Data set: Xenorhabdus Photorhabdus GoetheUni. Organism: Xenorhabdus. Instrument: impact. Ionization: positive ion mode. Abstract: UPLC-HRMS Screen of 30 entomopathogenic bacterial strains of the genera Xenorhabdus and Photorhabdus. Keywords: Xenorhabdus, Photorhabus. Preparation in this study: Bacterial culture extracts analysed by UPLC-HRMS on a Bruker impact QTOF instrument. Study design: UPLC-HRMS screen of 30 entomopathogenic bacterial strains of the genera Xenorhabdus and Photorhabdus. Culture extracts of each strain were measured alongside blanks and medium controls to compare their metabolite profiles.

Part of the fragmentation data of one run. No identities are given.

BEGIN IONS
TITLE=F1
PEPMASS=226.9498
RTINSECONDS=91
158.9654 100
108.9858 20
136.9253 8
170.1544 7
113.1040 6
150.9714 5
105.0452 5
144.1009 5
95.9053 5
114.1114 5
131.0816 4
153.1383 4
162.0517 4
135.0110 3
109.0093 2
END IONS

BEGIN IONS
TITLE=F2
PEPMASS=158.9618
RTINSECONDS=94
130.0636 100
144.0793 51
143.0708 25
103.0524 20
117.0690 17
131.0656 15
117.0581 14
113.9630 13
145.0627 12
115.0531 11
121.1007 11
108.9493 10
102.0470 10
120.0456 9
120.9410 8
97.9690 8
113.0680 8
118.9393 8
END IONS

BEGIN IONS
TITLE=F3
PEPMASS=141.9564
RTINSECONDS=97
115.0529 100
117.0563 45
116.0613 16
127.0553 15
128.0606 10
97.9663 9
140.0809 9
102.0439 8
101.0357 6
119.0765 6
104.0470 6
105.0423 6
123.1012 6
117.0833 5
138.0881 5
98.0721 5
134.0619 5
114.1004 5
END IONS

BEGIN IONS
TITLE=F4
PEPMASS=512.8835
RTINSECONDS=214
512.8832 100
129.1002 30
302.1369 23
213.1231 18
268.1619 12
101.1044 11
188.0867 9
244.1657 9
185.1291 9
185.0781 9
240.1402 8
110.0704 7
244.1221 7
275.2083 7
423.2648 7
130.0651 7
171.9200 7
230.1148 7
END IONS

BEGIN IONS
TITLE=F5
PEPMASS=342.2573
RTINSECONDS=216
110.0696 100
129.1005 53
244.1641 23
130.0846 21
147.1110 20
120.0796 16
128.0695 13
226.1278 12
170.0813 9
245.1689 7
104.0508 7
217.1312 7
184.1069 6
240.1254 6
245.1288 5
99.0899 5
102.0893 5
130.1022 5
END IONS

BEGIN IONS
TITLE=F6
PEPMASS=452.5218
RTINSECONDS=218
452.5229 100
187.1079 25
446.8500 13
449.2039 8
116.0698 8
447.1898 7
445.2390 7
201.1258 7
437.1955 7
426.4314 6
390.8234 6
398.6651 6
128.0701 5
402.1583 5
110.0679 5
377.1583 5
449.7419 5
391.1611 5
END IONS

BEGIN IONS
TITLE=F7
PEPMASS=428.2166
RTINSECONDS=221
422.2144 100
380.1716 71
217.1174 37
314.1703 31
422.8838 25
380.6727 17
428.2191 15
296.1609 15
314.8295 14
324.6544 13
269.1045 13
366.1740 10
185.0786 10
356.1811 10
101.0686 9
328.6898 9
315.1635 9
104.0506 8
END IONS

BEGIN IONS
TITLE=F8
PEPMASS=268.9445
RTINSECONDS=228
129.1012 100
267.1954 32
110.0714 25
144.0800 16
120.0805 16
130.0860 11
95.0469 11
257.1972 10
130.1043 9
109.0976 9
105.0675 8
128.0697 8
129.0689 8
95.0830 7
252.2334 6
118.0643 6
205.1316 6
117.0668 6
END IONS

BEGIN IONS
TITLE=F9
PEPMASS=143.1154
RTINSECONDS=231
115.0524 100
117.0564 81
128.0479 37
102.0420 23
101.0347 20
118.0684 20
97.9682 20
127.0516 19
95.0473 16
116.0567 15
103.0539 11
114.0441 11
134.0581 9
98.9524 9
105.0425 9
107.0613 7
129.0453 7
115.0822 3
END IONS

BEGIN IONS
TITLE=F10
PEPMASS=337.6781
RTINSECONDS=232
244.1287 100
143.1167 100
147.0753 64
130.0487 45
233.1280 41
136.0745 33
227.1020 22
261.1237 13
245.1314 12
171.1122 11
144.1194 9
115.0851 7
234.1319 6
101.0692 4
268.1646 4
137.0777 4
148.0781 3
100.0735 3
END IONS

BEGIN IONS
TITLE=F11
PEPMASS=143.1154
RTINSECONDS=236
115.0525 100
117.0565 50
128.0471 48
129.0483 35
101.0373 27
112.0858 22
116.0544 17
102.0423 15
103.0542 15
98.9545 15
119.0743 14
141.1158 12
106.0644 11
95.0486 11
127.0409 11
127.0736 10
97.9681 10
100.9303 9
END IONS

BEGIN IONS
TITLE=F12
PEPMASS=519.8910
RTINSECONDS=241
314.1710 100
519.8929 52
217.1178 10
211.1435 9
129.1007 5
350.9319 5
183.1501 4
351.2665 3
308.1963 3
315.1710 2
257.1963 2
188.0924 2
170.0804 2
195.1128 2
346.9305 2
427.2562 2
126.0533 1
511.3813 1
END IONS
